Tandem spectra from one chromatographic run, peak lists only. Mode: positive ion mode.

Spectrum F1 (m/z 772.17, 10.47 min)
313.212;100
592.420;64
575.483;40
337.187;39
574.438;32
593.251;26
497.476;18
591.610;18
314.311;17
335.351;11
753.908;10
736.542;8
737.402;8
517.401;7
336.267;6
573.586;6
311.286;5
312.333;5

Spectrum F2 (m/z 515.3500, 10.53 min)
496.858;100
478.998;35
455.432;31
471.207;27
440.943;24
472.438;21
305.126;21
498.490;21
478.012;20
484.170;20
497.693;19
480.183;16
470.158;15
486.202;14
501.312;13
430.426;12
441.953;12
298.933;11

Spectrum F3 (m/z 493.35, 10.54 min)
283.175;100
343.142;34
299.070;33
177.004;29
449.328;20
405.226;20
239.082;10
265.072;10
221.081;8
195.101;7
475.283;4
457.086;3

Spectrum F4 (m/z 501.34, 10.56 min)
465.131;100
441.221;58
484.174;54
470.144;53
457.374;47
483.166;42
485.304;38
469.264;37
437.975;34
441.961;34
468.267;34
482.141;33
466.294;28
499.728;23
370.094;21
254.153;21
385.174;17
415.280;17

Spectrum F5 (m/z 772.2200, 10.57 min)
592.398;100
313.230;90
574.494;44
337.329;39
575.573;35
497.345;25
591.367;21
593.370;17
314.265;15
737.497;11
573.620;11
517.313;10
736.451;10
335.349;9
754.155;7
495.246;6
493.103;5
338.275;4

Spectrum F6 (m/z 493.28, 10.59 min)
283.174;100
299.175;29
343.089;28
177.024;19
405.368;17
449.334;11
194.995;7
221.103;6
255.158;5
265.013;4
210.754;4

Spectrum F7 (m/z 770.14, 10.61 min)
591.449;100
590.530;95
573.549;69
313.239;68
572.461;23
335.218;20
314.258;17
589.326;15
337.202;11
735.449;9
752.539;8
334.249;7
734.482;6
311.279;6
751.444;5
333.124;5
753.346;4
475.375;3

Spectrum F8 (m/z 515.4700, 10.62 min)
497.272;100
479.143;90
496.311;88
471.245;62
305.324;49
469.990;46
487.429;45
460.167;44
442.219;40
481.404;37
482.174;31
458.167;30
499.405;27
377.197;27
477.924;25
498.237;25
287.297;24
480.254;23

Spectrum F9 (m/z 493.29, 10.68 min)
283.148;100
299.169;46
343.157;42
177.032;30
405.404;19
449.418;16
221.061;13
265.059;12
255.055;7
239.208;5
195.192;3

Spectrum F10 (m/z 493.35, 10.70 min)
283.153;100
299.184;36
343.093;27
176.969;26
449.331;13
405.322;10
221.095;7
264.985;7
239.035;6
255.231;4
195.122;3

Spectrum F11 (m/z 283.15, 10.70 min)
132.967;100
177.061;72
88.918;53
195.016;26
221.145;10
265.016;8
151.035;7
239.145;3

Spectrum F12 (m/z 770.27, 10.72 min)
590.588;100
591.404;89
313.234;78
573.513;49
335.207;29
589.715;25
314.346;23
572.430;21
735.556;10
734.380;7
752.120;7
337.393;6
311.301;5
333.318;5
334.227;4
495.379;4
588.818;4
753.440;4

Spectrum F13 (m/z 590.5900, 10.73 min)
313.190;100
572.443;87
573.512;67
314.292;36
259.167;30
333.361;22
317.288;21
241.101;20
335.229;19
498.502;11
261.275;11
517.412;11
571.470;10
175.156;9
499.492;7
242.293;7
334.264;6
260.215;6

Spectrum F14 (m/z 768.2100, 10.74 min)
589.463;100
313.275;46
571.591;22
588.668;17
333.280;13
733.433;12
750.889;5
259.230;4
311.357;4

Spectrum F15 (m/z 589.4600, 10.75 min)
571.402;100
313.181;80
259.137;33
333.284;27
241.146;19
497.542;11
335.241;7
345.221;7
175.132;7
317.170;6
479.235;5
315.142;5
261.282;5
553.342;5
265.148;3
505.284;3
527.461;3

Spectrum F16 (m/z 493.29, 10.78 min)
283.055;100
299.120;39
177.123;32
343.187;25
405.312;22
449.382;11
221.000;8
265.101;7
195.113;6
211.094;6
255.215;6
239.075;4

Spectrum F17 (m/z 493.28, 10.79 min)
283.173;100
299.173;37
177.061;29
343.070;26
405.331;18
221.061;11
449.299;11
265.091;6
239.194;5
195.106;4
255.089;3

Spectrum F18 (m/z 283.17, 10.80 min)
133.046;100
177.095;85
89.001;77
221.159;12
239.204;11
265.045;9
195.084;8
150.957;7

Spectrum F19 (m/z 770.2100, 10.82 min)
590.477;100
591.429;54
313.186;51
573.550;27
589.496;24
314.242;22
572.505;19
335.208;17
734.384;10
333.290;8
735.328;8
571.454;6
334.195;6
751.688;4
752.348;3

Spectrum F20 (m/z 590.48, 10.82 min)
572.415;100
313.223;78
314.305;39
259.160;30
573.341;26
260.248;22
333.266;20
334.334;14
242.243;14
571.322;12
241.139;12
261.306;11
498.294;10
335.375;10
317.171;7
161.062;6
315.338;5
311.228;4

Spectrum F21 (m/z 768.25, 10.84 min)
589.558;100
313.262;63
588.897;30
571.548;25
333.161;13
733.469;8
311.219;5
259.212;5
587.652;5
241.184;4

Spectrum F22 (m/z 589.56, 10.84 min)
313.237;100
571.501;95
259.168;56
333.231;45
241.239;37
570.475;17
315.223;12
497.412;11
174.893;7
311.314;6
335.192;6
479.334;5
231.227;5
491.235;5
505.367;4
515.310;4
185.157;4
496.720;4

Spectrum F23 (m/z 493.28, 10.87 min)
283.171;100
299.182;40
176.975;29
343.106;25
405.330;17
449.359;14
255.179;8
221.061;7
238.918;6
264.962;6
195.168;5

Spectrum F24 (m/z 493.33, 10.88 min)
283.065;100
299.062;35
177.003;31
343.100;29
405.360;15
449.326;13
221.034;10
265.139;7
255.243;7
195.079;5
239.124;3

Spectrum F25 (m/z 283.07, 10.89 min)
177.075;100
133.052;98
89.001;53
239.177;27
194.976;18
193.104;6
220.958;6
265.264;3

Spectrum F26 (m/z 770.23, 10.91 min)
590.472;100
313.243;48
589.577;38
314.225;34
591.476;24
572.519;20
573.491;10
335.293;9
734.380;8
333.240;8
752.238;6
571.599;5
334.226;4
735.530;4
337.244;3

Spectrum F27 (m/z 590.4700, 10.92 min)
313.168;100
572.431;79
314.310;57
259.178;45
241.187;25
260.059;24
571.687;20
333.398;17
334.251;16
573.362;15
498.506;12
335.217;10
315.278;9
242.121;8
499.506;6
175.210;6
404.242;5
279.291;5

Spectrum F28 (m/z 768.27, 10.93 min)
589.440;100
313.254;55
571.534;17
588.526;17
333.192;11
733.331;8
570.864;6
311.302;4
259.175;4
751.126;3

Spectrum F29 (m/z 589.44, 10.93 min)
313.255;100
571.450;90
259.180;48
333.253;32
241.200;27
497.457;16
570.358;10
175.088;8
311.217;7
315.344;6
312.316;6
335.219;5
515.476;5
496.356;5
213.021;4
160.935;4
491.536;4
231.140;4

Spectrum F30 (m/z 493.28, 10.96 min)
283.153;100
299.185;42
343.137;28
177.014;25
405.359;16
449.322;11
265.174;8
221.126;6
255.151;6
239.212;5
195.071;4
211.005;4

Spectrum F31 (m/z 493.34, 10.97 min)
283.132;100
299.215;35
343.227;28
177.074;26
449.311;15
405.267;15
221.126;9
265.245;6
255.109;5
195.077;4
239.010;3

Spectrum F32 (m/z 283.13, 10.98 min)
133.040;100
177.021;66
88.996;65
195.103;28
239.221;15
221.172;12
131.079;4

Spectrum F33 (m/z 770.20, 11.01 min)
590.416;100
313.232;38
589.641;29
314.234;26
572.506;23
591.404;13
333.159;11
734.500;9
571.561;7
751.927;5
334.277;5
491.235;5
495.238;4
573.524;4
588.883;4
335.261;3

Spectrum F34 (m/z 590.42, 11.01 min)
572.369;100
313.217;96
314.317;79
259.168;57
260.150;29
571.399;25
333.284;20
242.177;20
241.218;17
334.351;16
498.449;12
492.291;9
497.513;7
175.155;6
315.333;6
316.168;6
311.383;6
317.323;5

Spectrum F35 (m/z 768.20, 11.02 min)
589.410;100
313.285;59
588.638;40
571.468;22
333.213;14
587.592;14
570.694;12
733.485;8
311.223;6
337.357;5
312.389;4
259.138;4
732.501;3
339.323;3
335.268;3
338.328;3

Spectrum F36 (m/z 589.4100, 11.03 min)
313.231;100
571.507;82
259.170;46
333.241;39
570.402;38
241.175;29
497.461;13
496.454;11
335.283;8
311.265;8
515.371;7
231.184;5
315.346;5
479.447;4
161.058;4
477.418;4
463.178;4
174.999;3

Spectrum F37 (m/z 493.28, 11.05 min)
283.141;100
299.070;43
177.000;31
343.077;24
405.325;14
449.364;13
221.051;9
255.095;8
265.023;6
239.141;5
194.990;5

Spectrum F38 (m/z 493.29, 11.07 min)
283.095;100
299.183;40
343.062;28
176.980;28
449.276;15
405.333;13
221.081;8
265.105;7
255.190;6
239.164;5
195.140;4

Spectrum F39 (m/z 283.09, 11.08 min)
133.068;100
177.060;83
89.017;41
195.057;25
238.816;12
221.161;6
265.174;5

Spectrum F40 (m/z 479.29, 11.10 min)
283.166;100
285.059;41
177.017;39
329.050;34
435.240;19
391.323;19
132.948;12
265.128;8
221.088;8
434.220;7
441.868;6
239.116;5
241.082;5
248.003;4
247.058;4
195.053;4

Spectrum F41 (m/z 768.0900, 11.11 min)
589.504;100
588.465;52
313.302;52
587.568;32
571.537;20
311.299;16
337.248;15
333.234;15
570.530;11
732.556;10
338.291;9
733.398;8
339.295;7
312.189;6
750.459;6
259.192;5
569.404;4
491.340;4

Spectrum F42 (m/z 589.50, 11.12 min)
313.334;100
571.491;89
570.392;64
333.286;57
259.207;37
241.158;34
496.391;28
312.344;16
479.280;15
315.235;14
497.489;10
476.350;8
231.280;8
175.146;8
310.874;8
514.480;7
491.258;7
478.270;6

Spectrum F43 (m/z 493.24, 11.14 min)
283.098;100
299.183;39
177.048;26
343.130;26
449.352;15
405.378;14
255.307;8
220.971;7
265.132;6
239.084;6
195.105;5

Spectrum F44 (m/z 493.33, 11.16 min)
283.148;100
299.033;41
176.994;30
343.156;28
405.234;13
449.304;11
265.056;9
221.017;7
255.197;7
195.058;6
239.219;6
475.094;4

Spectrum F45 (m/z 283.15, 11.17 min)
133.014;100
177.071;83
89.013;46
195.011;29
239.100;15
221.003;4
265.110;4

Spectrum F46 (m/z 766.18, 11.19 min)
587.438;100
586.531;27
569.507;25
337.291;20
311.215;20
585.425;18
339.371;13
731.433;10
335.223;8
333.296;7
568.406;7
309.257;5
338.216;5
567.379;5
489.302;4
749.295;4
495.392;3
729.399;3

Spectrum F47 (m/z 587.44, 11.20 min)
569.394;100
495.434;36
568.321;26
311.294;22
477.377;22
259.270;18
333.161;13
241.219;12
513.301;10
397.218;9
337.273;7
494.681;7
315.308;6
551.482;5
489.402;4
391.308;4
503.370;4
493.703;4

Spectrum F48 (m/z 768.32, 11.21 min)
589.436;100
313.243;47
588.464;43
571.429;21
587.396;11
333.300;11
570.603;10
733.443;8
311.293;7
491.201;4
732.273;4
337.278;4
489.278;4
338.287;4
750.841;4
259.241;4

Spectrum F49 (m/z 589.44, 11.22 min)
313.266;100
571.488;68
570.417;59
259.097;58
241.185;36
333.319;25
496.439;15
497.513;10
311.277;10
315.261;10
161.116;9
260.178;8
334.387;8
312.349;8
514.446;8
515.328;8
478.413;6
491.330;6

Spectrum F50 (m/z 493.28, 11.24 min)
283.102;100
343.044;33
299.134;31
177.085;23
449.319;16
405.400;13
255.191;8
221.180;8
265.040;6
239.155;4

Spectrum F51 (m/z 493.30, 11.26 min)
283.103;100
299.156;44
177.060;32
343.188;23
405.260;16
449.346;13
264.998;6
239.166;6
221.113;5
195.158;5
255.145;5
474.962;5

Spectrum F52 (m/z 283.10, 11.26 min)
177.052;100
133.027;94
88.917;77
195.100;27
239.124;22
221.024;9
265.061;8

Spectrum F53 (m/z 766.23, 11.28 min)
587.479;100
586.402;32
337.282;23
569.504;21
585.350;19
311.317;17
339.395;12
335.276;7
568.472;7
731.383;6
338.396;5
309.221;5
489.317;5
333.307;4
729.425;4
567.450;3

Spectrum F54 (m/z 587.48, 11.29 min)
569.483;100
495.404;39
568.384;27
311.226;24
494.477;15
241.115;13
477.426;13
333.297;13
513.491;9
512.387;8
489.397;8
259.209;8
503.416;7
476.302;5
339.386;4
403.353;4
551.507;3
485.479;3

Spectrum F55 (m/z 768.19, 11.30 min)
588.464;100
589.442;94
313.218;55
587.666;32
571.391;23
570.482;21
311.193;19
489.302;16
312.299;15
333.179;12
491.329;11
732.388;11
339.236;10
340.349;9
338.189;9
519.267;9
493.375;8
337.302;8

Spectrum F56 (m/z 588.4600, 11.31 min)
570.391;100
313.222;64
571.416;54
259.112;52
569.562;35
333.195;31
496.433;29
478.391;25
311.310;24
458.351;17
312.209;15
477.439;13
315.134;12
334.263;11
497.500;11
514.489;11
243.150;10
174.971;10

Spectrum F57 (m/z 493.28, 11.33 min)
283.157;100
299.054;36
177.006;29
343.172;26
405.276;16
449.381;15
265.126;8
221.088;7
195.111;5
255.258;5

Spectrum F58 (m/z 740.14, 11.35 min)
561.446;100
285.229;61
313.323;41
543.504;26
560.743;17
333.277;16
705.386;10
723.228;6
259.132;6
722.506;4
241.168;4

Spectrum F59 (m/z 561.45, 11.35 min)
285.208;100
543.558;74
259.152;55
241.212;49
333.198;33
231.223;24
313.299;20
542.848;13
161.134;11
469.366;8
175.195;7
315.293;7
213.117;7
525.815;5
334.040;4
185.073;4
188.989;4
331.315;3

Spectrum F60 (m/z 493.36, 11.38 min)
283.195;100
299.114;42
343.161;34
177.068;30
449.280;18
405.236;17
221.083;9
265.110;7
195.056;7
255.163;6
239.062;5
475.201;4

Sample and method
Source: Ostreococcus marinus
Instrument: LTQ XL
Preparation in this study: Total lipid extracts of phytoplankton cultures analysed by LC-MS on an LTQ XL in positive ion mode.
This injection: extract: total lipid extract; method: LTQ XL, positive mode
Dataset: Eukaryotic marine phytoplankton cultures total lipid extracts positive mode
